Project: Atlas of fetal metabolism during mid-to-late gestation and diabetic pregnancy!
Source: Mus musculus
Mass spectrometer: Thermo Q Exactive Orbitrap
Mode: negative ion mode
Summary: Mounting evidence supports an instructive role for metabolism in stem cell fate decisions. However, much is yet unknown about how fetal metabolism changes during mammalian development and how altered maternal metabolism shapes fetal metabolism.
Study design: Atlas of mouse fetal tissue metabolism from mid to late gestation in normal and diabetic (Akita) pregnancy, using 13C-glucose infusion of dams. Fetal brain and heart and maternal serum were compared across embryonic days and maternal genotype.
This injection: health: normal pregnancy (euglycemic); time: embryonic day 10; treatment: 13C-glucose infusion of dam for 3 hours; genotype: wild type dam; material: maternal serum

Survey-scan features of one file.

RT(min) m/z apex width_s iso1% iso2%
1.58 485.4272 4.6e5 14 - -
1.58 293.2109 4.4e5 16 - -
1.58 283.3925 4.0e5 22 - -
1.58 321.1726 4.0e5 25 - -
1.58 247.1695 3.9e5 8 - -
1.58 295.2632 3.8e5 16 - -
1.58 265.2165 3.4e5 22 - -
1.58 293.1768 2.6e5 25 - -
1.58 70.8158 2.5e5 25 - -
1.58 70.3119 2.2e5 16 - -
1.58 546.9455 2.0e5 31 - -
1.58 365.3412 1.8e5 19 - -
1.63 221.1534 4.6e5 16 - -
1.63 483.4396 4.4e5 14 - -
1.63 270.2066 4.1e5 19 - -
1.63 91.2426 3.9e5 25 - -
1.63 412.1749 3.8e5 11 - -
1.63 339.2275 3.7e5 11 - -
1.63 429.1538 3.5e5 17 - -
1.63 315.2166 3.1e5 16 - -
1.63 547.1362 3.0e5 25 - -
1.63 547.4112 2.8e5 19 - -
1.63 235.1692 2.6e5 39 - -
1.63 211.1690 2.4e5 16 - -
1.63 233.1534 2.1e5 25 - -
1.63 70.3167 1.6e5 19 - -
1.67 183.1376 4.4e5 17 - -
1.67 341.2792 4.3e5 25 - -
1.67 239.1276 3.8e5 22 - -
1.67 301.2005 3.7e5 14 - -
1.67 281.1393 3.3e5 27 - -
1.67 204.1014 2.4e5 19 - -
1.67 209.1532 2.3e5 19 - -
1.67 241.0708 2.3e5 11 - -
1.67 399.1437 2.1e5 19 - -
1.67 421.1536 1.9e5 14 - -
1.72 429.1930 4.0e5 16 - -
1.72 278.1973 3.6e5 17 - -
1.72 306.2061 3.4e5 19 - -
1.72 149.0227 3.0e5 25 - -
1.72 329.2316 2.9e5 11 - -
1.72 273.1334 2.8e5 22 - -
1.72 278.1245 2.8e5 11 - -
1.72 270.1699 2.7e5 11 - -
1.72 197.1168 2.0e5 19 - -
1.72 287.1851 1.7e5 19 - -
1.72 201.0213 1.7e5 11 - -
1.77 480.3079 4.7e5 25 - -
1.77 258.1156 4.7e5 14 - -
1.77 554.3068 3.8e5 16 - -
1.77 349.2369 3.2e5 14 - -
1.77 324.2169 3.1e5 16 - -
1.77 199.1328 2.8e5 25 - -
1.77 151.0384 2.8e5 22 - -
1.77 295.1537 2.6e5 22 - -
1.77 167.1062 2.5e5 14 - -
1.77 239.1389 2.3e5 22 - -
1.77 85.0279 2.2e5 42 - -
1.77 570.3389 2.0e5 22 - -
1.77 602.3072 1.9e5 14 - -
1.77 299.1482 1.8e5 16 - -
1.77 257.1383 1.6e5 22 - -
1.81 433.1488 4.8e5 19 - -
1.81 279.1225 4.7e5 16 - -
1.81 184.1329 4.5e5 14 - -
1.81 113.0591 3.7e5 22 - -
1.81 433.2337 3.5e5 19 - -
1.81 149.1062 3.5e5 11 - -
1.81 227.1276 3.5e5 19 - -
1.81 198.1121 3.3e5 16 - -
1.81 578.3071 2.6e5 16 - -
1.81 119.0486 2.3e5 25 - -
1.81 297.1334 2.0e5 19 - -
1.81 166.9922 2.0e5 307 - -
1.81 182.9888 1.7e5 25 - -
1.81 182.9701 1.5e5 49 - -
1.86 242.1750 4.5e5 16 - -
1.86 198.1486 3.9e5 16 - -
1.86 154.0983 3.3e5 11 - -
1.86 143.0698 3.2e5 19 - -
1.86 437.2651 3.2e5 19 - -
1.86 389.1955 3.1e5 14 - -
1.86 150.9468 3.0e5 14 - -
1.86 225.1119 2.6e5 25 - -
1.86 153.0905 2.2e5 16 - -
1.86 159.1375 2.1e5 11 - -
1.86 435.2495 2.1e5 22 - -
1.86 253.1071 1.6e5 25 - -
1.86 224.1280 1.5e5 22 - -
1.86 182.8966 1.5e5 39 - -
1.86 821.5664 1.1e5 22 - -
1.90 343.1899 4.4e5 19 - -
1.90 186.1484 4.2e5 8 - -
1.90 431.2083 4.0e5 14 - -
1.90 169.0855 3.7e5 25 - -
1.90 391.2835 3.1e5 11 - -
1.90 445.1125 2.8e5 8 - -
1.90 331.1902 2.6e5 17 - -
1.90 229.1433 2.6e5 16 - -
1.90 201.1118 2.4e5 37 - -
1.90 129.0537 2.1e5 14 - -
1.90 136.0388 1.8e5 14 - -
1.90 188.0049 1.6e5 17 - -
1.90 154.0858 1.3e5 20 - -
1.90 237.1847 1.1e5 22 - -
1.90 257.1024 1.1e5 17 - -
1.95 281.1746 4.7e5 14 - -
1.95 313.1183 4.4e5 11 - -
1.95 311.0758 3.9e5 14 - -
1.95 347.2213 3.6e5 14 - -
1.95 183.1012 3.5e5 25 - -
1.95 241.1069 2.6e5 22 - -
1.95 107.0483 2.6e5 17 - -
1.95 173.1167 2.6e5 16 - -
1.95 187.0961 2.5e5 19 - -
1.95 211.0963 2.4e5 19 - -
1.95 405.2629 2.3e5 11 - -
1.95 215.0911 2.0e5 19 - -
1.95 186.9376 1.9e5 17 - -
1.95 243.1226 1.7e5 14 - -
1.95 238.1266 1.5e5 19 - -
1.95 271.1539 1.3e5 25 - -
1.95 197.0804 1.2e5 31 - -
1.99 185.0804 4.6e5 19 - -
1.99 184.0965 4.6e5 11 - -
1.99 309.1694 4.5e5 14 - -
1.99 295.1172 4.1e5 14 - -
1.99 377.1954 3.8e5 8 - -
1.99 139.0748 3.6e5 17 - -
1.99 537.2312 3.4e5 11 - -
1.99 145.0854 3.1e5 11 - -
1.99 216.1226 2.7e5 8 - -
1.99 267.0865 2.7e5 14 - -
1.99 173.0804 1.9e5 8 - -
1.99 213.0755 1.9e5 14 - -
1.99 207.0107 1.7e5 8 - -
1.99 229.1069 1.7e5 14 - -
1.99 227.0913 1.6e5 11 - -
1.99 201.0754 1.6e5 28 - -
1.99 182.9539 1.4e5 11 - -
2.09 144.0439 3.2e5 17 - -
2.09 245.0380 1.4e5 15 - -
2.09 193.0684 8.1e4 26 - -
2.13 172.9646 4.8e5 20 - -
2.13 172.9283 3.4e5 15 - -
2.13 171.0106 1.4e5 26 - -
2.13 183.0278 1.4e5 28 - -
2.13 203.0007 1.2e5 18 - -
2.13 172.9718 9.5e4 17 - -
2.13 137.0228 6.8e4 29 - -
2.13 144.1014 6.7e4 17 - -
2.13 146.0231 5.3e4 283 - -
2.18 93.0325 4.8e5 20 - -
2.18 173.9894 4.2e5 17 - -
2.18 165.0542 2.3e5 32 - -
2.18 249.0870 2.0e5 48 - -
2.18 79.9554 1.9e5 32 - -
2.18 182.9711 1.4e5 341 - -
2.18 112.9594 9.4e4 294 - -
2.18 384.0776 7.6e4 24 - -
2.18 152.0700 5.1e4 55 - -
2.23 91.0205 4.3e5 30 - -
2.23 353.0087 4.2e5 18 - -
2.23 665.2989 3.5e5 20 33 -
2.23 243.0222 2.6e5 24 - -
2.23 156.0651 2.1e5 51 - -
2.23 172.9669 1.8e5 27 - -
2.23 103.0749 1.6e5 24 - -
2.23 182.9543 1.4e5 35 - -
2.23 206.0210 1.3e5 21 - -
2.23 171.0549 1.0e5 42 - -
2.23 161.1168 8.7e4 23 - -
2.23 184.9881 5.1e4 110 - -
2.28 178.0495 4.2e5 51 11 -
2.28 206.1383 2.1e5 45 - -
2.28 182.9908 1.5e5 121 - -
2.28 172.9608 9.3e4 12 - -
2.28 162.9564 8.8e4 347 - -
2.28 171.1123 6.5e4 27 - -
2.28 172.0390 4.4e4 24 - -
2.28 185.0440 3.2e4 62 - -
2.33 139.0054 7.1e4 27 - -
2.33 404.1480 6.2e4 18 - -
2.33 130.0857 5.8e4 42 - -
2.33 91.0537 4.3e4 33 - -
2.33 173.9852 4.2e4 24 - -
2.33 200.0374 3.7e4 46 - -
2.33 193.1066 3.7e4 21 - -
2.38 173.0515 1.2e5 12 - -
2.38 98.0232 6.2e4 277 - -
2.38 226.1073 3.0e4 155 - -
2.38 208.0601 2.8e4 12 - -
2.43 415.0800 3.2e5 24 19 -
2.43 245.0921 2.5e5 49 17 -
2.48 241.0818 3.7e5 37 13 -
2.48 105.9878 1.1e5 12 - -
2.48 727.3702 8.3e4 31 55 -
2.48 184.9665 6.9e4 53 - -
2.48 217.0707 4.7e4 49 - -
2.48 337.0374 4.3e4 27 - -
2.48 285.0718 2.8e4 28 - -
2.53 133.0854 4.2e5 31 7 -
2.53 182.8982 1.5e5 33 - -
2.53 131.0333 6.4e4 104 - -
2.53 173.0439 4.7e4 117 - -
2.53 429.0953 3.8e4 15 - -
2.53 127.0496 3.3e4 31 - -
2.58 121.0391 4.1e5 28 - -
2.58 98.9542 2.5e5 15 - -
2.58 99.0072 8.8e4 46 - -
2.58 304.0774 6.1e4 34 - -
2.58 105.0541 3.6e4 205 - -
2.63 183.0288 1.3e5 43 - -
2.63 188.0702 1.3e5 37 - -
2.63 217.0163 7.4e4 25 - -
2.63 277.0587 5.8e4 34 - -
2.63 205.0338 3.4e4 25 - -
2.63 379.2111 2.7e4 24 - -
2.63 228.1231 2.3e4 15 - -
2.63 351.0531 2.0e4 25 - -
2.68 101.0228 1.6e5 41 - -
2.68 174.0216 3.3e4 40 - -
2.68 233.1018 3.0e4 63 - -
2.68 161.0805 2.8e4 47 - -
2.68 232.0603 2.7e4 28 - -
2.68 253.0852 2.0e4 86 - -
2.73 144.0650 4.1e5 49 - -
2.73 146.0265 6.6e4 43 - -
2.73 121.0749 3.3e4 31 - -
2.73 277.1073 3.3e4 31 - -
2.73 200.0915 2.4e4 95 - -
2.73 328.1211 2.1e4 12 - -
2.78 176.0372 3.1e5 47 - -
2.78 242.9817 2.0e5 47 - -
2.78 361.0445 1.3e5 59 - -
2.78 231.0762 9.9e4 44 - -
2.78 125.0228 7.1e4 41 - -
2.78 182.8945 5.1e4 31 - -
2.78 174.1120 5.1e4 31 - -
2.78 188.0336 5.0e4 46 - -
2.78 160.9898 3.9e4 35 - -
2.78 152.9847 3.1e4 22 - -
2.78 290.0281 1.9e4 90 - -
2.78 319.1302 1.7e4 13 - -
2.83 138.0544 1.9e5 44 - -
2.83 263.0584 1.4e5 49 - -
2.83 186.0756 8.2e4 56 - -
2.83 124.9898 7.8e4 22 - -
2.83 137.0340 6.5e4 48 - -
2.83 211.0362 6.2e4 41 - -
2.83 208.0939 3.6e4 37 - -
2.83 182.9810 3.3e4 25 - -
2.83 100.0210 2.9e4 61 - -
2.83 199.0168 2.9e4 16 - -
2.83 275.0487 2.8e4 38 - -
2.83 192.0319 2.8e4 32 - -
2.83 134.0456 2.7e4 98 - -
2.83 194.0113 2.4e4 19 - -
2.83 275.0946 2.3e4 32 - -
2.89 188.0009 1.2e5 19 - -
2.89 283.0813 1.1e5 54 - -
2.89 191.0810 7.0e4 44 - -
2.89 177.0213 6.6e4 35 - -
2.89 229.1181 4.4e4 57 - -
2.89 113.0340 4.2e4 35 - -
2.89 413.1373 2.1e4 23 - -
2.89 310.1412 1.9e4 57 - -
2.89 126.0544 1.9e4 23 - -
2.89 168.0650 1.8e4 62 - -
2.89 83.0486 1.8e4 29 - -
2.94 85.0279 4.0e5 41 4 -
2.94 199.0597 2.3e5 19 - -
2.94 155.0697 1.9e5 19 - -
2.94 154.0619 9.9e4 16 - -
2.94 151.0055 6.1e4 36 - -
2.94 151.0149 5.1e4 45 - -
2.94 169.0163 3.7e4 26 - -
2.94 284.0849 3.6e4 51 - -
2.94 97.0643 3.0e4 16 - -
2.94 239.9961 2.4e4 26 - -
2.94 272.0177 2.2e4 36 - -
2.94 220.0597 1.7e4 19 - -
3.00 119.0698 1.2e5 32 - -
3.00 713.3546 4.0e4 22 48 -
3.00 263.0439 4.0e4 16 - -
3.00 162.0215 3.9e4 52 - -
3.00 401.0643 3.6e4 22 - -
3.00 255.0869 3.5e4 63 - -
3.00 144.0108 3.5e4 41 - -
3.00 397.1712 2.7e4 22 - -
3.00 219.0862 2.3e4 80 - -
3.00 370.1238 2.0e4 19 - -
3.00 232.1178 2.0e4 58 - -
3.00 311.0486 1.8e4 19 - -
3.00 430.1239 1.6e4 19 - -
3.05 227.0660 2.9e5 32 21 -
3.05 188.0914 1.3e5 116 - -
3.05 115.0020 7.3e4 16 - -
3.05 290.0620 6.7e4 29 24 -
3.05 184.9318 5.4e4 182 - -
3.05 182.9956 4.2e4 32 - -
3.05 348.1286 2.7e4 47 - -
3.05 114.0670 2.7e4 51 - -
3.05 438.1531 2.6e4 26 - -
3.05 261.1486 2.2e4 71 - -
3.05 465.1972 1.8e4 19 - -
3.10 133.9901 3.4e5 29 - -
3.10 445.0766 1.1e5 29 30 25
3.10 204.0547 4.1e4 13 - -
3.10 153.0307 3.9e4 45 - -
3.10 167.0450 3.5e4 64 - -
3.10 249.0483 3.2e4 32 - -
3.10 152.0448 2.8e4 45 - -
3.10 286.0912 2.6e4 36 - -
3.10 145.0126 2.1e4 35 - -
3.10 362.0652 2.0e4 16 - -
3.10 168.0570 1.6e4 61 - -
3.15 103.0494 9.4e4 19 - -
3.15 197.9619 4.8e4 23 - -
3.15 203.0008 4.1e4 26 - -
3.15 252.0866 2.1e4 45 - -
3.15 166.0211 2.0e4 57 - -
3.15 437.1342 1.8e4 19 - -
3.15 166.0600 1.7e4 22 - -
3.15 409.0169 1.6e4 19 - -
3.21 226.0473 1.4e5 35 11 -
3.21 227.9960 1.4e5 32 - -
3.21 432.1394 1.3e5 23 31 15
3.21 415.1527 1.0e5 32 26 -
3.21 390.9676 6.9e4 45 - -
3.21 378.0303 6.7e4 35 - -
3.21 215.1024 5.9e4 61 - -
3.21 233.0113 5.3e4 32 - -
3.21 184.9340 4.3e4 26 - -
3.21 266.0401 4.0e4 29 - -
3.21 186.0548 3.3e4 42 - -
3.21 392.9645 2.6e4 39 - -
3.21 409.1387 2.4e4 19 - -
3.21 242.0213 2.3e4 19 - -
3.21 446.1762 2.1e4 13 - -
3.21 386.0163 1.8e4 23 - -
3.21 136.0389 1.7e4 16 - -
3.21 159.0283 1.3e4 19 - -
3.21 88.0024 1.3e4 29 - -
3.26 136.9897 5.5e4 36 - -
3.26 158.0596 5.1e4 39 - -
3.26 204.0555 4.5e4 32 - -
3.26 204.0752 4.4e4 29 - -
3.26 203.9876 4.2e4 22 - -
3.26 252.0728 4.0e4 39 - -
3.26 220.9350 3.4e4 96 - -
3.26 208.0271 3.2e4 39 - -
3.26 182.0445 3.2e4 39 - -
3.26 404.0268 1.9e4 23 - -
3.26 204.0865 1.8e4 39 - -
3.26 205.0621 1.4e4 26 - -
3.32 259.0132 9.5e4 58 - -
3.32 184.9666 7.5e4 39 - -
3.32 204.0734 4.0e4 26 - -
3.32 215.0661 1.9e4 61 - -
3.32 116.0489 1.7e4 39 - -
3.37 222.0759 1.5e5 52 14 -
3.37 262.0463 1.4e5 49 - -
3.37 204.0332 4.9e4 32 - -
3.37 116.9579 4.2e4 265 - -
3.37 194.9045 4.0e4 103 - -
3.37 270.1418 3.1e4 80 - -
3.37 436.1126 2.6e4 33 - -
3.37 206.0700 2.2e4 32 - -
3.37 269.0784 2.0e4 61 - -
3.37 236.1725 1.4e4 48 - -
3.42 182.9366 1.6e5 38 - -
3.42 115.0020 7.2e4 77 - -
3.42 135.9435 7.0e4 259 - -
3.42 103.0021 5.7e4 39 - -
3.42 263.0381 5.0e4 52 - -
3.42 211.9171 3.6e4 29 - -
3.42 204.1438 3.3e4 39 - -
3.42 137.9389 2.9e4 227 - -
3.42 207.0863 2.7e4 49 - -
3.42 86.0232 2.0e4 29 - -
3.42 114.0544 1.7e4 68 - -
3.42 230.9850 1.7e4 52 - -
3.48 440.0750 2.8e5 20 29 14
3.48 233.9830 1.8e5 26 - -
3.48 423.0886 1.7e5 29 17 -
3.48 446.9919 1.5e5 19 21 -
3.48 215.0718 1.2e5 13 - -
3.48 79.9554 1.1e5 52 - -
3.48 213.0002 5.1e4 19 - -
3.48 134.0645 4.6e4 74 - -
3.48 439.0562 3.6e4 16 - -
3.48 463.9425 3.3e4 23 - -
3.48 316.0984 3.0e4 19 - -
3.48 489.9392 2.9e4 26 - -
3.48 181.0852 2.7e4 61 - -
3.48 428.1117 2.2e4 13 - -
3.48 454.0909 2.0e4 13 - -
3.48 309.0970 1.9e4 36 - -
3.48 114.0181 1.9e4 55 - -
